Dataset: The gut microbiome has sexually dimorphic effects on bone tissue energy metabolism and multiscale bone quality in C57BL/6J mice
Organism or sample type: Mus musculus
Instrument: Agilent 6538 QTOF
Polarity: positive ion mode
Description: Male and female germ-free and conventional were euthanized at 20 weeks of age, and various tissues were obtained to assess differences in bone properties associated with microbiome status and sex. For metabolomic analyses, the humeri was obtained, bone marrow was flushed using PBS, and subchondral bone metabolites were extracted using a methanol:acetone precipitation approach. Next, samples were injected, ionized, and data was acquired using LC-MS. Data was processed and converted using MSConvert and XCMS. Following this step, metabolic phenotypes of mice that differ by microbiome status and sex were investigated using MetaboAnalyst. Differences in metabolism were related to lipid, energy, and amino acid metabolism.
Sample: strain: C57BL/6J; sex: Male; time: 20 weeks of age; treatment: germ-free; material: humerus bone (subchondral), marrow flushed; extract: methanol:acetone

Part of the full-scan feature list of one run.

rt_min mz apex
17.78 120.903 1.7e3
17.78 108.077 1.6e3
17.78 150.912 1.4e3
17.78 150.123 1.3e3
17.81 301.134 1.7e3
17.85 100.939 3.6e3
17.85 193.923 2.0e3
17.85 111.940 1.9e3
17.85 220.927 1.7e3
17.85 277.210 9.2e2
17.88 126.965 2.4e3
17.88 138.961 1.3e3
17.90 111.943 1.9e3
17.92 120.968 6.3e3
17.92 244.915 3.5e3
17.92 134.891 2.8e3
17.92 289.119 1.1e3
17.94 114.088 1.3e3
17.94 123.027 1.2e3
17.94 149.901 9.8e2
17.97 126.124 2.3e3
17.97 224.909 1.2e3
17.99 107.006 3.4e3
17.99 110.067 1.7e3
17.99 134.988 1.7e3
17.99 137.106 1.7e3
17.99 166.954 1.1e3
18.01 172.861 1.9e3
18.01 161.981 1.5e3
18.03 158.959 2.0e3
18.03 132.099 1.4e3
18.03 248.893 1.2e3
18.03 118.991 1.1e3
18.06 220.932 1.7e3
18.06 150.933 1.5e3
18.06 381.291 1.4e3
18.08 158.972 2.6e3
18.08 266.954 1.3e3
18.10 245.095 1.3e3
18.10 342.231 1.0e3
18.15 120.964 7.2e3
18.15 138.101 2.6e3
18.15 102.951 2.1e3
18.15 193.928 1.7e3
18.15 204.889 1.6e3
18.17 133.924 3.3e3
18.17 240.953 2.1e3
18.17 130.978 1.9e3
18.17 150.929 1.5e3
18.19 217.103 4.4e3
18.19 130.155 1.3e3
18.19 108.077 1.3e3
18.22 112.987 1.4e3
18.24 110.956 2.9e3
18.24 149.935 2.0e3
18.24 1259.931 1.9e3
18.24 149.901 1.4e3
18.26 124.963 5.3e3
18.26 226.901 1.6e3
18.26 150.123 1.2e3
18.26 231.900 1.2e3
18.26 240.877 8.6e2
18.28 305.148 1.4e3
18.28 105.008 1.2e3
18.28 1543.936 1.0e3
18.31 214.910 3.8e3
18.31 134.988 1.5e3
18.35 168.951 3.4e3
18.35 285.276 2.7e3
18.35 149.042 1.4e3
18.37 124.012 2.4e3
18.37 243.936 2.0e3
18.37 113.939 1.6e3
18.37 250.174 1.2e3
18.40 100.939 4.6e3
18.42 217.097 4.2e3
18.42 148.906 1.3e3
18.42 193.972 1.2e3
18.42 295.188 1.0e3
18.44 172.856 2.4e3
18.44 138.961 2.1e3
18.44 240.953 1.9e3
18.44 126.062 1.8e3
18.47 123.007 3.1e3
18.47 120.952 2.1e3
18.47 132.099 1.2e3
18.49 115.975 4.7e3
18.51 116.958 1.4e3
18.53 118.907 4.1e3
18.53 158.946 2.6e3
18.53 201.883 2.1e3
18.56 381.291 1.3e3
18.58 138.097 2.7e3
18.58 120.903 2.0e3
18.58 111.011 1.6e3
18.58 193.991 1.6e3
18.58 100.074 1.6e3
18.60 193.923 2.5e3
18.60 126.957 2.1e3
18.60 130.978 2.0e3
18.60 130.962 1.8e3
18.60 270.912 1.5e3
18.62 122.946 6.1e3
18.62 285.276 2.3e3
18.62 294.896 2.0e3
18.65 217.103 4.3e3
18.65 128.948 3.8e3
18.65 226.906 1.9e3
18.65 245.095 1.4e3
18.67 111.943 2.8e3
18.67 106.062 1.1e3
18.69 220.932 2.1e3
18.69 130.982 2.1e3
18.72 134.891 2.7e3
18.72 161.977 2.3e3
18.72 150.933 2.1e3
18.72 208.911 1.6e3
18.72 148.906 1.6e3
18.72 1559.909 1.4e3
18.72 116.947 1.2e3
18.74 111.965 1.9e3
18.74 193.972 1.4e3
18.74 305.239 1.2e3
18.76 156.957 1.3e3
18.76 177.950 1.2e3
18.78 191.938 2.0e3
18.78 178.024 1.8e3
18.78 138.961 1.6e3
18.78 215.083 1.1e3
18.81 142.974 3.2e3
18.81 134.988 1.6e3
18.83 120.964 8.0e3
18.83 149.042 1.6e3
18.87 110.005 4.2e3
18.87 123.054 3.4e3
18.87 158.976 2.6e3
18.87 226.901 1.9e3
18.87 142.958 1.8e3
18.87 204.889 1.8e3
18.87 133.008 1.5e3
18.87 297.164 1.5e3
18.87 250.174 1.2e3
18.90 192.937 5.0e3
18.90 114.955 4.6e3
18.90 123.027 1.7e3
18.90 148.906 1.5e3
18.92 230.884 6.8e3
18.92 108.957 4.3e3
18.92 138.994 3.3e3
18.92 130.978 2.4e3
18.92 112.987 1.9e3
18.92 121.968 1.8e3
18.92 193.972 1.6e3
18.92 133.004 1.5e3
18.92 145.925 1.1e3
18.94 137.962 3.8e3
18.94 106.047 1.9e3
18.94 1543.936 1.1e3
18.96 110.941 7.5e3
18.96 217.097 3.6e3
18.96 1521.955 1.6e3
18.96 149.905 1.4e3
18.99 113.939 1.6e3
19.01 136.996 6.9e3
19.01 158.959 2.4e3
19.01 1221.976 2.3e3
19.01 126.062 1.7e3
19.01 143.995 1.6e3
19.01 135.001 1.5e3
19.03 111.011 1.7e3
19.03 266.954 1.5e3
19.08 181.981 8.0e3
19.08 152.901 2.7e3
19.08 150.929 1.6e3
19.08 116.958 1.3e3
19.10 116.947 1.6e3
19.10 142.958 1.5e3
19.10 267.113 1.4e3
19.12 102.937 4.3e3
19.12 116.992 2.8e3
19.12 125.984 2.0e3
19.12 149.042 1.6e3
19.12 198.909 1.2e3
19.15 116.973 4.7e3
19.15 120.949 2.0e3
19.17 176.986 1.7e3
19.17 160.960 1.4e3
19.19 102.951 2.4e3
19.19 100.074 1.6e3
19.19 142.945 1.4e3
19.19 147.087 1.3e3
19.19 231.900 1.2e3
19.21 246.857 3.2e3
19.21 111.011 1.7e3
19.21 245.095 1.4e3
19.21 195.934 1.0e3
19.24 164.992 2.9e3
19.24 208.906 2.2e3
19.26 250.174 1.2e3
19.28 158.972 3.1e3
